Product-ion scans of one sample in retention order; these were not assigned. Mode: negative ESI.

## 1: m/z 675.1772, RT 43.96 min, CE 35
strong (>30%): 658.3313 657.3732 487.2065 589.4278 616.4872 382.8686 577.2925
medium (5-30%): 388.3642 615.0523 536.3962 584.6213 600.5305 445.2377 632.2465 587.2785 335.3004 313.3392 413.3398 470.2945 555.4949 550.3279 590.2131

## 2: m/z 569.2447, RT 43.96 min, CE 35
strong (>30%): 465.2897
weak (<5%): 551.4103 509.3116

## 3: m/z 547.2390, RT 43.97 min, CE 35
strong (>30%): 385.2723 505.3631 487.2604
medium (5-30%): 503.2272 325.1575 415.1927 371.3426 216.9989 529.1900 384.4213 235.1727 174.9085 194.2262 425.2367 511.3639 337.3470 223.1141 443.1896 383.1671 160.0475 269.0857 517.3477

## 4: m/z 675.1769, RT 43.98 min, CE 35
strong (>30%): 632.4627 657.4434 554.2018 658.4494 646.1696 616.3315 499.2513 566.4280 614.6944 384.2578 555.9739 335.3258 588.1799 528.1490
medium (5-30%): 296.1700 589.7907 536.5361 600.4909 610.4125 345.0502 640.3945 534.6377

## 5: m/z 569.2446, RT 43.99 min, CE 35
strong (>30%): 465.2798
medium (5-30%): 551.2902
weak (<5%): 481.4454

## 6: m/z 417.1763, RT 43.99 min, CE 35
strong (>30%): 373.2196 399.2721 285.1257
medium (5-30%): 381.1700 397.3219 349.3522 328.9859 297.2890 275.1987 233.1115 131.1489 366.3529 402.2094 357.1555 237.2362 371.0602 311.2670 327.1529 403.1171 251.1549 293.2830 301.1935

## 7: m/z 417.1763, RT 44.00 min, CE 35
strong (>30%): 401.3467 287.1904 375.3883
medium (5-30%): 331.3142 345.4069 257.1461 253.2559 250.9449 339.2748 373.2032 295.2120 357.3039 361.3087 404.2549 289.0654 310.3061 316.6846
weak (<5%): 389.1628 191.0732 205.2455 329.3304 271.3010

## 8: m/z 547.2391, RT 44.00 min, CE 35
strong (>30%): 385.2297 487.3334 529.3365 325.1527 502.8197
medium (5-30%): 371.3740 174.8926 370.7007 329.1491 265.3330 295.0439 271.1872 414.9890 526.5438 505.4436 425.3148 355.2654 462.6913 501.1844 443.2330 223.1400 519.4886

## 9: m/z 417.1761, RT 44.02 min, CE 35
strong (>30%): 401.1690 287.0497 373.1999
medium (5-30%): 331.1275 343.2380 293.0259 182.8772 283.1580 271.1563 176.1666 404.0544 281.0682 375.3023 313.0510 237.1627
weak (<5%): 151.0813 346.6698 142.9977 130.9410 249.0752 198.9780 268.0333

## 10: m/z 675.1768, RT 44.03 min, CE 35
strong (>30%): 659.3618 633.3618 617.4811 658.5386 383.4161 535.3813
medium (5-30%): 548.3683 591.3226 615.4444 370.9442 641.4710 345.3280 585.3384 571.5560 346.2255 590.2663 645.5815 550.1266 531.5517 601.2932 469.0538 501.3951

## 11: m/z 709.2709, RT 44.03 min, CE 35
strong (>30%): 691.3159
medium (5-30%): 677.3292 269.1472 679.4241 545.1471 673.4551 690.3859 533.2475 649.3969 270.0688 647.4798 659.3032 431.2166 633.5400 416.2383
weak (<5%): 635.5916 607.3568 255.2005 665.4146 545.9969 532.3297 547.4456

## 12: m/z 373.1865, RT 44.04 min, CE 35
strong (>30%): 179.0073 327.1266 313.2856 355.1126 112.8571
medium (5-30%): 118.9627 142.9523 329.1354 343.2711 160.8653 358.0884 275.2908 285.0813 325.2657 311.3413 131.0700 334.7580 297.0379 341.2990 137.1537 271.3349 193.1964

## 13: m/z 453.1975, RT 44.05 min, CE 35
strong (>30%): 407.3300 435.2466 277.2186 175.0142 393.1709
medium (5-30%): 157.0094 335.3576 245.1723 160.9599 417.3051 391.3560 320.3013 172.9166 319.1641 366.3024
weak (<5%): 291.0577 290.0441 321.4001 408.2771 259.1096 129.0785

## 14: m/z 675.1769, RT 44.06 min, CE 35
strong (>30%): 633.3495 659.4817
medium (5-30%): 385.2178 658.4553 383.2431 384.3913 617.2351 630.3660 486.9937 591.4234 576.3336 501.2402 645.3553 632.1506 599.2858 615.4001 578.6617 577.5833 533.5138 273.2304 335.4158 508.4113

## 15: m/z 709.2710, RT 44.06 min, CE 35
strong (>30%): 691.1762
medium (5-30%): 677.2709 679.5682 649.3425 545.2966 659.2454 431.2295 269.1072 533.3912 691.8204 619.4053 589.3879
weak (<5%): 575.5015 661.1002 515.3223 648.3641 621.8967 483.2072 685.5794 592.0705

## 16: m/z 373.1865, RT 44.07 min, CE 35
strong (>30%): 179.0062 327.3877 160.8872 329.2145 142.9916 313.1828 355.1349
medium (5-30%): 343.1032 285.3222 326.7366 118.8551 191.2414 113.0413 211.1905 301.1239 341.2871 325.3753 331.0815 219.0139 293.2290 220.9739 275.1432

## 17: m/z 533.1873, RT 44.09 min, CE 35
strong (>30%): 353.1427 515.0837 371.0325 473.5034 487.2812 425.7686
medium (5-30%): 447.3431 389.4112 404.4694 341.2244 262.9600 354.2442 366.8799 515.8352 328.2319 399.2479 461.1378 409.4664 400.2910 293.1371 275.0568 497.2712

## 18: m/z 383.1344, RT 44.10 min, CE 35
strong (>30%): 179.0097
medium (5-30%): 164.0380
weak (<5%): 323.0900 341.2650

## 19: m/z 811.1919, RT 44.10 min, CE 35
strong (>30%): 767.2249
weak (<5%): 731.4569 635.3892

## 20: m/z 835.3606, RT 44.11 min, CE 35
strong (>30%): 804.4637 790.5466 673.4127 817.4836 791.3934 816.4578
medium (5-30%): 749.2084 347.1199 788.3651 477.2104 731.1690 805.3069 739.6660 658.3531 314.9194 679.1657 643.2762 300.3471 501.0991 660.5088 443.4405 356.0768

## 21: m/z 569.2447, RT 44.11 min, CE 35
strong (>30%): 465.2658 466.3243
weak (<5%): 551.3663 552.4438

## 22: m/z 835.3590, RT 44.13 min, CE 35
strong (>30%): 804.4877 791.1973
medium (5-30%): 673.1422 816.4841 749.4223 443.2035 803.4982 805.3497 790.4219 615.3812 477.1268 760.6013 469.2640 347.1064 817.3691 300.0218 774.4719 658.8962 314.9384 724.7002 420.1273 706.3107

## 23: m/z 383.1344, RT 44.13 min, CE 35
strong (>30%): 178.9915 164.0532
weak (<5%): 323.1121

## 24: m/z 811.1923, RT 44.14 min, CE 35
strong (>30%): 767.2660
weak (<5%): 635.4427

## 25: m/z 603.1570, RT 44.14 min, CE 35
strong (>30%): 559.3786 557.9890 427.3114 585.2953 584.3237 447.2585 403.1514
medium (5-30%): 325.3590 497.4202 429.1845 527.2956 229.1627 541.1946 556.6100 515.5109 529.4136 445.9267 459.4226 319.3396 509.6042 315.0640 399.0781

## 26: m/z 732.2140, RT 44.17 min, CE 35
strong (>30%): 563.2534 545.1889 605.2082
medium (5-30%): 269.0935 688.2909 671.3193 672.4557 714.4242
weak (<5%): 462.3646

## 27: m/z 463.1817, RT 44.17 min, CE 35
strong (>30%): 301.0872 193.0682
medium (5-30%): 300.0282 417.1581 235.0668 337.1666 175.0178 331.3614 445.3450
weak (<5%): 403.2159 160.8812

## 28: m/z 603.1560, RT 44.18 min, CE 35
strong (>30%): 559.3271 585.2673 447.3037 429.3412
medium (5-30%): 584.3827 583.0682 567.4106 427.2582 543.3145 456.3990 403.4451 526.5720 507.1038 540.9747 172.9890 305.8330 210.2632 558.3312 272.3383 203.0410 271.2569 315.1359

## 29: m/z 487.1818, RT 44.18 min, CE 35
strong (>30%): 443.1420 401.2521
medium (5-30%): 469.2408 387.2410 429.1761 445.3202
weak (<5%): 441.2159

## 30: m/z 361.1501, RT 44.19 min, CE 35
strong (>30%): 199.0679 301.1823
medium (5-30%): 271.0038 241.1649 155.1107 343.3009 346.2428 164.9639
weak (<5%): 152.9258 298.1536 160.9979

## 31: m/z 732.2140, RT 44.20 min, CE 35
strong (>30%): 563.3227 545.3239 605.2960
medium (5-30%): 269.1530 688.3168 671.4416 646.1735 462.2487 672.3468 555.4120
weak (<5%): 689.5451 713.1911 611.2617 690.5135 670.3334

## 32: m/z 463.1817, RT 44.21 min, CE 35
strong (>30%): 301.1571 192.9922 417.2857
medium (5-30%): 235.1469 300.0449 337.2062 445.3891 331.2087 175.0119 403.3135
weak (<5%): 343.0575

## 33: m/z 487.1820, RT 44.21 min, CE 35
strong (>30%): 443.1064
medium (5-30%): 401.3103 469.0642 387.0886
weak (<5%): 441.3186 407.1985

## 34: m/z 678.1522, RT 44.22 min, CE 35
strong (>30%): 634.2756 633.6280 513.2192
medium (5-30%): 659.5354 591.4957 660.5219 502.4896 635.0438 615.4760 617.4408 618.8724
weak (<5%): 556.0436 487.1693 339.1661 647.3661 605.5917 610.1766 552.3499 558.5661 446.8657 628.1284 598.3390

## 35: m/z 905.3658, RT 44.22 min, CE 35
strong (>30%): 729.4350 860.6244 861.5028
medium (5-30%): 819.5755 886.3605 443.0540 487.1061 652.1392 887.5253 818.4446 651.2632 825.4557 387.2326 629.2232 843.5026 727.2471 525.5436
weak (<5%): 358.1495 369.3022 776.5486 873.5654 647.2226

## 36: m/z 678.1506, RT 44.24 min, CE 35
strong (>30%): 633.9312 659.4433 513.1266
medium (5-30%): 655.4931 591.8984 641.6238 502.5498 660.3082 545.2226 577.2055 516.3631 603.2704 539.6724 616.2617 453.4579 575.4785 319.2517 515.0021 582.3470 482.3915
weak (<5%): 498.1804 620.1050

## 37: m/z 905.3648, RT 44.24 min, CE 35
strong (>30%): 729.4135 860.4305
medium (5-30%): 861.2623 819.4077 443.1411 887.0665 487.0330 887.7305 652.4269 882.5292 784.2267
weak (<5%): 369.2931 488.1913 859.3679 387.4394 469.1451 843.3883 817.3337 815.1512 563.4413 873.6828 656.2693

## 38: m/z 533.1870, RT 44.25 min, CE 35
strong (>30%): 515.5756 415.4229 488.3999 490.1955
medium (5-30%): 517.1594 418.9045 401.4084 370.9962 409.1641 291.1865 493.1754 470.2242 466.4086 504.6978 325.1702 473.2665 424.1134 426.2734 372.0123 372.6792 418.1064 224.9446

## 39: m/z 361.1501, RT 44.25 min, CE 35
strong (>30%): 199.0372 301.1614
medium (5-30%): 271.0466 241.1448 155.1365 343.2468

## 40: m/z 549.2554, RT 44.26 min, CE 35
strong (>30%): 373.2398
medium (5-30%): 531.3804 507.3011 387.1940 503.3170 487.0668 355.3510 175.0391
weak (<5%): 417.2712 505.2571 459.3857 481.3006 534.1273

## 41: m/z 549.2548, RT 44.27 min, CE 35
strong (>30%): 373.3461
medium (5-30%): 531.3464 507.2635 489.4761 505.2538
weak (<5%): 487.2779 503.2902 387.1357

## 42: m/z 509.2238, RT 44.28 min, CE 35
strong (>30%): 464.3757
medium (5-30%): 463.4570
weak (<5%): 447.3015

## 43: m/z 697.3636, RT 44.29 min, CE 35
strong (>30%): 679.5132 521.4146 678.9116
medium (5-30%): 359.4144 503.4550 667.4963 637.5816 636.5474 617.5593 649.5784 341.2094 609.3566
weak (<5%): 635.4733 339.3365 561.5644 535.8240 433.2645 661.5529 653.3021

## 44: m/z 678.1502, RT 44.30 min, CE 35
strong (>30%): 563.2444
medium (5-30%): 661.4019 591.3580 503.5152
weak (<5%): 559.3052 603.2377 660.4011 463.1265

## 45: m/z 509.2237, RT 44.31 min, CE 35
strong (>30%): 463.3367

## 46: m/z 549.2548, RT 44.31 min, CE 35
strong (>30%): 373.9139 372.9506
medium (5-30%): 488.3779 532.3758 428.2039 490.4254 489.3101 207.2436 533.7315 508.3583 523.4774 505.4233 389.0340 361.1765 520.4850 532.9943
weak (<5%): 369.4445 477.2829 175.0546 443.0097 419.4092 434.9127

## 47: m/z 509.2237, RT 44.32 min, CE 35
strong (>30%): 464.3423
medium (5-30%): 463.2394 447.1222 492.4156 491.3510 348.2198
weak (<5%): 468.3849 462.4647 466.2658 408.0101 347.1846

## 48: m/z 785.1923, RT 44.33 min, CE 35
strong (>30%): 623.2243

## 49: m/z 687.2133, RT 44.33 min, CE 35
strong (>30%): 543.3855
medium (5-30%): 585.2659 625.3431

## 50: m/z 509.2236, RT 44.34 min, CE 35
strong (>30%): 463.2635

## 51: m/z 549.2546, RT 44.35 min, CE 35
strong (>30%): 532.3572 514.4644 373.7678 506.2260 490.5538
medium (5-30%): 513.5793 507.0071 418.1306 356.0151 523.5237 387.2340 504.1623 489.1557 471.5169 338.0913 376.0363 207.2618 304.2519 208.2247 508.6865 488.3055 441.1717

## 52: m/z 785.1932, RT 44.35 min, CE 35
strong (>30%): 623.2583

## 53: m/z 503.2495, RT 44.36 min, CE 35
strong (>30%): 371.3239 457.2059
medium (5-30%): 160.9998
weak (<5%): 209.2076 293.1581

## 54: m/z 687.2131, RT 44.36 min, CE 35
strong (>30%): 543.2449
medium (5-30%): 585.2504
weak (<5%): 625.2851

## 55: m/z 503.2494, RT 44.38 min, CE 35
strong (>30%): 371.2430 457.1716
medium (5-30%): 161.0321

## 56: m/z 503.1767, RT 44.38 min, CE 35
strong (>30%): 371.2190 457.2302
medium (5-30%): 160.9422

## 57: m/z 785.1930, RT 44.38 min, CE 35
strong (>30%): 623.1951
medium (5-30%): 624.2585

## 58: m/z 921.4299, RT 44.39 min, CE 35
strong (>30%): 877.2307 759.4909 503.4139 504.4757 902.9894 583.3939
medium (5-30%): 744.7676 571.6317 903.5944 875.3509 799.1822 876.3404 833.5646 743.6516 745.4996 614.0621 861.3768 317.1719 511.1729 774.6112 371.1941 463.1936

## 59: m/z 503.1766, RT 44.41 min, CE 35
strong (>30%): 371.3197 457.2765
medium (5-30%): 161.0760
weak (<5%): 209.1791

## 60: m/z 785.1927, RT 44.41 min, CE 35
strong (>30%): 624.2286 623.3758

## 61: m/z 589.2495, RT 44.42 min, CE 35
strong (>30%): 571.3344 493.3497 479.3256
medium (5-30%): 529.3659 417.3121 553.4608 471.2648 570.7115
weak (<5%): 435.4468 483.2048 174.9747 568.1691 270.0832 409.2642 297.2375

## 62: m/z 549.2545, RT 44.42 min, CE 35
strong (>30%): 505.3533
medium (5-30%): 503.3366 507.3489

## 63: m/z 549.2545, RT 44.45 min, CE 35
strong (>30%): 505.3499
medium (5-30%): 503.3105
weak (<5%): 507.3307 533.4443

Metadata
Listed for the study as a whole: Petroselinum crispum, blank sample
MS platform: LTQ-FT (Thermo Fisher Scientific)
This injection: organism: Petroselinum crispum; cultivar: Paramount; treatment: cultivation shelf grown; tissue: shoot
Data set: LC-MS analysis of parsley
